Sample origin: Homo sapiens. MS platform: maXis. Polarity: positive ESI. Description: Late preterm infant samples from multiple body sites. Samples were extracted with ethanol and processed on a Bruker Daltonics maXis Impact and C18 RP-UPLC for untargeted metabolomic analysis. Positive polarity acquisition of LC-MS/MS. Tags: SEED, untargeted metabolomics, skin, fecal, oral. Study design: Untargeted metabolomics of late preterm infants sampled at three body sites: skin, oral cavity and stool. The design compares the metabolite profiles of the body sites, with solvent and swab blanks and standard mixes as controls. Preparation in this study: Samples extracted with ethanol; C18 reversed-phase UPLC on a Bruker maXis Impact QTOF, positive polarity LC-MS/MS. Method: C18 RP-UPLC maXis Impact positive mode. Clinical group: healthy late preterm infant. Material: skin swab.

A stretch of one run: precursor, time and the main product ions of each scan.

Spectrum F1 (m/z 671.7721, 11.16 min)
strong (>30%): 668.123 668.458 668.791
medium (5-30%): 667.788 669.125
weak (<5%): 667.459 447.301 669.461 505.337 307.106 286.882 203.094 621.418 563.378 669.415 99.081 365.146 564.380 655.359 289.093 174.074 249.061 669.929 597.323 423.189 305.094 232.114 186.126 668.317 425.185 117.094 209.031 247.046

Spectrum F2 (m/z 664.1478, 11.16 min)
strong (>30%): 467.311 447.294 438.288 409.269 389.254 496.330 438.790 505.335 621.421 467.816 525.353 563.376 380.247 117.092 313.200 409.770 496.834 157.106 371.241 380.749 175.133 186.125 351.224 506.342
medium (5-30%): 497.335 448.297 331.212 622.425 233.175 390.256 525.852 554.874 439.290 429.289 554.370 400.264

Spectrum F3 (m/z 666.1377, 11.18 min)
strong (>30%): 438.287 447.295 409.266 467.309 505.334 621.418 389.249 563.377 496.329 380.248 525.352 117.093 467.813 313.199 331.210 175.133 371.240 409.771 186.126 351.227 496.834
medium (5-30%): 506.344 438.790 525.848 554.371 554.873 448.295 203.094 233.176 380.744 410.270 564.380 157.106 390.253

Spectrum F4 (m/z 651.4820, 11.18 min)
strong (>30%): 337.106 108.087
medium (5-30%): 338.110 117.092 648.446 137.106 166.130 175.135 157.127 389.253 447.295 648.111 233.176 505.334 115.075 195.150 621.417 563.383 87.045 648.772 99.083 331.208 313.201 545.370 371.242 649.106 564.377 429.287 448.298
weak (<5%): 506.336 339.112 215.165 186.129 390.250 81.033 291.218

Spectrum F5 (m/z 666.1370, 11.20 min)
strong (>30%): 447.293 505.334 621.418 389.252 467.309 409.266 496.328 438.288 563.379 525.351 380.249 313.200 117.092 175.134 438.789 409.772 186.127 496.831 157.105 232.115
medium (5-30%): 371.240 467.815 506.340 351.227 380.747 525.852 554.372 448.301 233.173 174.074 203.096 583.396 342.223

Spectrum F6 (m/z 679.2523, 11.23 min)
strong (>30%): 365.139 337.108
medium (5-30%): 366.140 677.120 677.452 676.789 338.110 447.292
weak (<5%): 505.333 554.372 115.076 466.302 408.264 389.256 467.305 409.267 367.143 495.322 117.092

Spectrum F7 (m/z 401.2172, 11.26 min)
strong (>30%): 399.310
medium (5-30%): 352.678 133.977 353.179 353.677 116.973 115.964 264.103 117.962 247.937 354.684

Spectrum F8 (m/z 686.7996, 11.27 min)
strong (>30%): 686.801
weak (<5%): 174.076 389.257 438.290 409.266 337.111 408.255 496.325 621.417 380.251 447.287 350.218 505.335 290.156 307.111 679.462 438.784 524.349 175.131 525.346 563.377 561.365 445.276 554.370 379.741 387.230

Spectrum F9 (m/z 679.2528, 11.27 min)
strong (>30%): 365.136 337.107
medium (5-30%): 677.120 366.141 677.446 676.786 338.108 438.288 409.268 380.248 467.316
weak (<5%): 447.288 389.252 387.240 525.347 445.275 437.282 437.785 117.092 379.242 409.768 505.335 496.332 496.822 621.416 342.224 408.761 619.405 270.867 367.140 466.296 371.247 115.073

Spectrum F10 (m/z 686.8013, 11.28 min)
strong (>30%): 686.802
medium (5-30%): 447.293
weak (<5%): 438.289 679.459 680.470 563.373 409.267 389.260 505.335 525.347 337.105 466.293 467.308 496.328 503.322 621.416 380.251 233.171 322.206 612.424 409.771 583.895 81.034 186.125 387.236 525.852 554.367 410.272 408.766 564.381 244.168 437.278

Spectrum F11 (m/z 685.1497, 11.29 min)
strong (>30%): 467.308 438.300 337.106 679.461 447.298 409.266 186.127 621.423 467.813 525.352 389.255 496.835 505.331 554.373 563.377 496.331 677.444 351.225 175.131 203.093 331.212 117.092 261.130 437.280 622.422 495.318 582.886 87.042
medium (5-30%): 445.272 409.762

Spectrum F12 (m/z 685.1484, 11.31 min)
strong (>30%): 438.291 679.466 505.336 496.330 447.294 409.268 186.123 342.219 389.255 337.101 563.377 621.426 313.200 467.309 380.248 117.090 175.131 438.797 157.122 525.861 408.260 583.388
medium (5-30%): 157.101 233.178 506.349 99.084 371.240 677.438 409.770 495.333 525.338 467.809

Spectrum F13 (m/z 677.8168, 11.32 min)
strong (>30%): 365.137 337.105
medium (5-30%): 366.141 467.307 438.291 338.108 409.273 447.294 389.254 496.331 525.344 505.335 313.194 108.088 408.259 186.124 496.832 466.304 467.814 563.372 117.094 525.850 288.878 621.425 175.136 409.764
weak (<5%): 448.302 495.324 554.371 351.223 438.787 437.285 503.323 380.241 506.340 554.876

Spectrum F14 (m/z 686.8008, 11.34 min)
strong (>30%): 686.802
medium (5-30%): 438.288
weak (<5%): 679.459 621.418 447.293 563.379 438.791 525.350 409.268 389.254 496.330 380.246 467.814 313.202 505.334 467.308 380.750 680.477 496.831 351.225 409.769 244.167 331.210 99.081 157.106 215.145 622.424 583.389 371.240 186.122 203.097 117.092 174.075 641.438 175.135 525.853

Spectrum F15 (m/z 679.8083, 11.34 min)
strong (>30%): 365.136 337.107
medium (5-30%): 447.296 366.139 677.453 525.350 409.268 677.125 117.094 438.290 467.314 389.251 380.248 677.415 676.785 563.375 438.796 175.136 115.076 233.179 505.337 338.113 467.812 677.786 437.281 554.374 496.326 496.834 525.849 186.128 387.240 331.211 157.125 313.200 448.301 371.241

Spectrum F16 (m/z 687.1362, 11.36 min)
strong (>30%): 687.135
weak (<5%): 409.268 467.312 447.293 496.330 621.425 438.286 505.336 679.456 525.353 380.246 389.251 438.790 175.135 563.375 467.809 117.090 496.832 680.460 371.239 351.227 233.176 186.124 409.772 506.342 554.369 331.209 380.749 99.080 157.105 313.200 622.432 157.123 583.388 448.297

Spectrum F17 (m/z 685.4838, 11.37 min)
strong (>30%): 679.466 438.289 467.310 447.295 389.253 621.418 409.267 505.333 563.378 496.329 380.248 117.093 467.812 496.833 351.227 525.353 409.769 215.146 175.133 438.789 380.752 331.213 680.467 583.390 313.200 554.378 186.124 554.878
medium (5-30%): 622.424 525.852 273.189 233.177 342.219 371.238 583.896

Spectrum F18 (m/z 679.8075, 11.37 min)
strong (>30%): 365.137 337.107 409.267
medium (5-30%): 438.287 366.139 496.332 447.294 467.307 380.248 389.252 563.378 467.814 677.125 409.770 505.337 677.451 554.365 496.832 117.092 186.126 351.226 438.791 429.282 676.782 175.136 331.209 554.877 621.421 233.175 380.750 338.112 677.409 466.302 525.347 157.105 506.341

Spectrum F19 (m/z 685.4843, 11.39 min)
strong (>30%): 438.288 679.461 621.417 467.308 447.294 380.246 389.254 409.268 467.810 563.379 505.334 496.328 117.092 525.352 380.749 554.370 496.831 351.227 175.135 438.791 186.125 506.340
medium (5-30%): 622.421 680.467 157.105 525.857 564.378 371.245 583.397 448.296 273.187 409.768 157.123 215.150 554.871

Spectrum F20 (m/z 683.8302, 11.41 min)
strong (>30%): 447.294 409.266 438.288 467.312 389.250 621.418 505.337 496.327 679.465 563.376 380.247 467.808 438.791 525.350 496.831 371.242 175.135 409.770 186.125 157.105
medium (5-30%): 525.856 351.225 365.139 554.376 622.427 448.298 117.093 366.144 233.175 680.468 313.203 506.343 554.868 380.749 439.289 583.901

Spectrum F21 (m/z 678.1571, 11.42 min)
strong (>30%): 365.137 337.107 438.288 409.268 447.294 467.310
medium (5-30%): 380.244 496.329 505.337 389.253 554.371 467.815 438.788 525.350 313.199 117.092 366.140 409.771 496.837 175.134 583.394 371.246 351.222 331.211 563.380 157.125 621.415 157.105 342.217 448.296 380.751 429.281 525.854 554.878 564.379 322.203

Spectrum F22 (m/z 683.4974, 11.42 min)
strong (>30%): 438.289 467.309 447.293 389.253 496.330 409.267 679.462 380.246 621.417 496.832 505.334 467.811 525.351 563.379 438.790 409.768 175.132 371.241 448.296 680.463 186.126 525.853 554.371
medium (5-30%): 583.391 351.226 380.748 117.092 410.275 554.871 157.104 365.136 366.140 506.337 233.177 564.382 313.200

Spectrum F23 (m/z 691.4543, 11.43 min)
strong (>30%): 687.804 688.139
medium (5-30%): 688.473 687.469 688.803 621.422
weak (<5%): 687.137 622.419 563.380 249.063 539.268 203.095 423.184 174.073 307.107 505.336 655.352 481.228 679.455 247.047 680.467 689.144 597.308 309.107 209.033 365.153 389.257 687.595 687.242 305.092 642.782 447.292 686.793 157.105 425.183

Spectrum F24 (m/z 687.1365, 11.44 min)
strong (>30%): 687.135
weak (<5%): 409.268 679.459 467.310 438.287 380.249 505.333 447.294 389.253 621.415 563.378 496.330 117.092 438.788 313.200 467.813 175.135 351.227 525.350 554.367 496.830 409.771 680.466 157.104 371.240 506.344 186.123 331.211 380.753 525.860 583.398 99.081 622.424 215.147 342.221 400.266

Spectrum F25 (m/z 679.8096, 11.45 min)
strong (>30%): 365.137 467.309 337.106 438.290 496.330 409.268 447.293 380.247 389.253 505.335 366.143
medium (5-30%): 496.832 621.417 117.092 563.377 380.747 409.772 525.350 438.788 467.810 175.134 331.209 313.200 371.240 351.225 186.124 554.372 233.176 583.397 677.418 157.106 583.898 466.302 564.381 342.222 338.107

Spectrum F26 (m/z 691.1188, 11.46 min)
strong (>30%): 687.470 687.804 688.139
medium (5-30%): 687.138 688.477
weak (<5%): 688.807 686.797 621.418 679.457 505.336 687.709 365.153 174.074 261.133 423.188 203.093 307.100 209.033 688.045 563.384 447.298 680.458 481.229 249.063 597.308 247.047

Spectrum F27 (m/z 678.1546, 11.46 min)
strong (>30%): 365.138 337.106 438.290 409.268 467.309
medium (5-30%): 447.293 496.331 389.253 351.227 505.336 380.245 438.791 117.093 467.809 525.348 409.767 366.139 621.415 313.200 371.244 563.380 583.394 380.746 554.376 322.202 175.131 338.110 496.830 525.854 342.222 215.146 186.125 458.307 497.330 487.326 545.369

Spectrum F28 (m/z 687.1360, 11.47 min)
strong (>30%): 687.136
weak (<5%): 679.460 438.290 467.309 447.293 409.267 505.337 496.330 563.378 389.252 380.247 621.416 525.346 175.135 117.092 554.374 438.788 409.770 186.127 680.463 467.812 380.749 331.214 496.833 525.856 448.298 313.198 351.226 371.241 622.419 564.384 612.407 351.730 506.340 583.393 487.324

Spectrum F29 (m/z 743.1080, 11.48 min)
strong (>30%): 687.138 686.802 687.470 687.807
medium (5-30%): 688.142
weak (<5%): 337.105 687.872

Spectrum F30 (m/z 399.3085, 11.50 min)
strong (>30%): 399.310
medium (5-30%): 115.965 397.291 133.974 116.970
